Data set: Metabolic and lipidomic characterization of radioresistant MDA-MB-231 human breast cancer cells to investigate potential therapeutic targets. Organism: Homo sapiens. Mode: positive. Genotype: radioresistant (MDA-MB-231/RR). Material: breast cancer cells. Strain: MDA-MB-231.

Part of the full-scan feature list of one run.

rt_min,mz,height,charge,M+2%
0.30,1037.5,2.8e4,-,-
0.30,790.9,2.4e4,-,-
0.30,535.0,1.8e4,-,-
0.30,778.3,1.8e4,-,-
0.30,1041.5,1.7e4,-,-
0.30,585.5,2.9e4,-,-
0.30,790.3,2.5e4,-,-
0.30,1056.5,2.1e4,-,-
0.30,616.0,2.0e4,-,-
0.30,794.4,2.0e4,-,-
0.30,836.6,1.8e4,-,-
0.30,768.1,1.7e4,-,-
0.30,1014.3,3.5e4,-,-
0.30,752.6,1.8e4,1,-
0.30,716.5,1.8e4,-,-
0.30,639.0,1.8e4,-,-
0.30,647.2,1.7e4,-,-
0.30,987.2,1.7e4,-,-
0.30,733.0,3.4e4,-,-
0.30,1035.7,2.7e4,-,-
0.30,1039.7,2.3e4,1,-
0.30,676.9,2.2e4,-,-
0.30,705.4,1.9e4,-,-
0.30,812.1,1.8e4,-,-
0.30,944.1,1.7e4,-,-
0.30,724.3,1.7e4,-,-
0.30,1058.4,1.7e4,-,-
0.30,1086.7,1.7e4,-,-
0.31,508.8,2.5e4,-,-
0.31,580.7,2.5e4,-,-
0.31,596.5,2.1e4,-,-
0.31,1053.6,2.1e4,-,-
0.31,586.1,2.0e4,-,-
0.31,685.3,2.0e4,-,-
0.31,1033.9,1.9e4,-,-
0.31,1057.9,1.6e4,-,-
0.31,532.5,2.2e4,-,-
0.31,777.2,1.9e4,-,-
0.31,897.1,1.7e4,-,-
0.31,1034.2,1.7e4,-,-
0.31,832.7,3.1e4,-,-
0.31,1009.8,2.9e4,-,-
0.31,615.0,2.6e4,-,-
0.31,986.0,2.2e4,-,-
0.31,687.6,1.9e4,-,-
0.31,626.1,2.4e4,-,-
0.31,1037.5,2.3e4,-,-
0.31,584.6,2.1e4,-,-
0.31,730.6,2.0e4,-,-
0.31,1072.5,2.0e4,-,-
0.31,849.4,1.7e4,-,-
0.31,613.7,1.7e4,-,-
0.31,581.0,1.6e4,-,-
0.31,1037.0,3.3e4,-,-
0.31,626.9,2.8e4,1,-
0.31,704.5,2.8e4,-,-
0.31,896.3,2.1e4,-,-
0.31,766.3,2.1e4,-,-
0.31,686.8,2.0e4,-,-
0.31,640.7,1.8e4,-,-
0.31,1015.4,1.8e4,-,-
0.31,822.2,1.7e4,-,-
0.31,703.7,1.7e4,-,-
0.31,631.2,1.6e4,-,-
0.32,734.0,2.7e4,-,-
0.32,484.8,2.0e4,-,-
0.32,830.6,1.8e4,-,-
0.32,686.1,1.8e4,-,-
0.32,842.9,1.8e4,-,-
0.32,744.6,1.7e4,-,-
0.32,719.8,2.5e4,-,-
0.32,670.4,2.3e4,-,-
0.32,684.1,2.2e4,-,-
0.32,796.0,2.1e4,-,-
0.32,657.5,1.8e4,-,-
0.32,1043.3,1.6e4,-,-
0.32,1014.3,3.1e4,1,-
0.32,814.7,3.0e4,-,-
0.32,607.9,2.7e4,-,-
0.32,824.9,2.5e4,-,-
0.32,1169.4,2.0e4,-,-
0.32,748.4,1.7e4,-,-
0.32,625.0,3.1e4,-,-
0.32,577.7,3.1e4,-,-
0.32,798.5,3.1e4,-,-
0.32,823.4,2.7e4,-,-
0.32,783.6,2.7e4,-,-
0.32,791.4,2.4e4,-,-
0.32,1070.4,2.2e4,-,-
0.32,773.1,2.1e4,-,-
0.32,794.3,2.1e4,-,-
0.32,805.9,1.9e4,-,-
0.32,621.4,1.8e4,-,-
0.32,1168.6,1.7e4,-,-
0.33,895.1,2.9e4,-,-
0.33,763.4,2.5e4,-,-
0.33,623.5,2.2e4,-,-
0.33,563.7,2.0e4,-,-
0.33,811.6,2.0e4,-,-
0.33,687.1,1.9e4,-,-
0.33,748.5,1.9e4,-,-
0.33,1038.6,1.8e4,-,-
0.33,485.3,1.8e4,-,-
0.33,521.9,1.7e4,-,-
0.33,670.0,1.7e4,-,-
0.33,567.3,1.6e4,-,-
0.33,746.5,3.4e4,-,-
0.33,623.1,2.7e4,-,-
0.33,894.9,2.2e4,-,-
0.33,537.2,2.1e4,-,-
0.33,1111.2,1.7e4,-,-
0.33,684.7,1.7e4,-,-
0.33,576.4,3.3e4,-,-
0.33,811.3,2.8e4,-,-
0.33,642.9,2.5e4,-,-
0.33,822.8,2.4e4,-,-
0.33,642.1,2.4e4,-,-
0.33,504.6,2.3e4,-,-
0.33,590.2,2.1e4,-,-
0.33,565.0,2.1e4,-,-
0.33,580.2,1.8e4,-,-
0.33,551.0,1.7e4,-,-
0.33,795.5,2.5e4,-,-
0.33,769.4,2.2e4,-,-
0.33,730.4,2.0e4,-,-
0.33,763.6,1.7e4,-,-
0.33,707.4,1.7e4,-,-
0.33,630.8,1.7e4,-,-
0.33,604.8,1.6e4,-,-
0.33,986.2,2.6e4,-,-
0.33,747.0,2.4e4,-,-
0.33,624.4,2.4e4,-,-
0.33,984.9,2.1e4,-,-
0.33,675.8,1.8e4,-,-
0.33,575.5,1.8e4,-,-
0.33,676.3,1.6e4,-,-
0.34,532.0,3.1e4,-,-
0.34,733.5,3.1e4,-,-
0.34,1039.1,2.0e4,1,-
0.34,831.6,2.0e4,-,-
0.34,768.7,2.0e4,-,-
0.34,806.6,2.0e4,-,-
0.34,586.1,1.9e4,-,-
0.34,780.4,1.8e4,-,-
0.34,986.7,1.8e4,1,-
0.34,1044.5,1.7e4,-,-
0.34,1055.6,1.7e4,-,-
0.34,747.2,1.7e4,-,-
0.34,600.2,1.7e4,-,-
0.34,1025.2,1.6e4,-,-
0.34,564.2,3.0e4,-,-
0.34,766.3,2.4e4,-,-
0.34,733.1,2.1e4,-,-
0.34,505.4,1.9e4,-,-
0.34,591.7,1.9e4,-,-
0.34,706.8,1.8e4,-,-
0.34,826.8,1.6e4,1,-
0.34,759.2,3.4e4,-,-
0.34,592.3,2.6e4,-,-
0.34,826.2,2.5e4,-,-
0.34,580.5,2.1e4,-,-
0.34,835.4,2.1e4,-,-
0.34,480.8,1.7e4,-,-
0.34,1069.6,1.7e4,-,-
0.34,508.7,3.0e4,-,-
0.34,775.0,2.8e4,-,-
0.34,784.1,2.6e4,-,-
0.34,1008.2,2.2e4,-,-
0.34,744.3,2.2e4,-,-
0.34,614.3,2.1e4,-,-
0.34,757.9,1.9e4,-,-
0.34,657.4,1.8e4,-,-
0.34,1039.5,1.8e4,-,-
0.34,1039.2,1.7e4,-,-
0.34,799.1,3.1e4,-,-
0.34,782.5,2.7e4,-,-
0.34,1032.3,1.9e4,1,-
0.34,671.5,1.7e4,-,-
0.35,1009.9,3.5e4,-,-
0.35,703.5,2.8e4,-,-
0.35,798.0,2.3e4,-,-
0.35,1043.9,2.2e4,-,-
0.35,778.0,2.2e4,-,-
0.35,772.4,2.0e4,-,-
0.35,731.4,1.7e4,-,-
0.35,767.6,1.8e4,-,-
0.35,794.5,1.7e4,-,-
0.35,1156.5,1.7e4,-,-
0.35,843.1,1.7e4,-,-
0.35,621.1,1.6e4,-,-
0.35,576.8,3.3e4,-,-
0.35,774.6,3.1e4,-,-
0.35,823.0,2.8e4,-,-
0.35,986.2,2.8e4,-,-
0.35,747.5,2.4e4,-,-
0.35,824.3,2.4e4,-,-
0.35,752.4,2.3e4,-,-
0.35,811.7,2.1e4,-,-
0.35,987.6,2.0e4,-,-
0.35,642.3,2.0e4,-,-
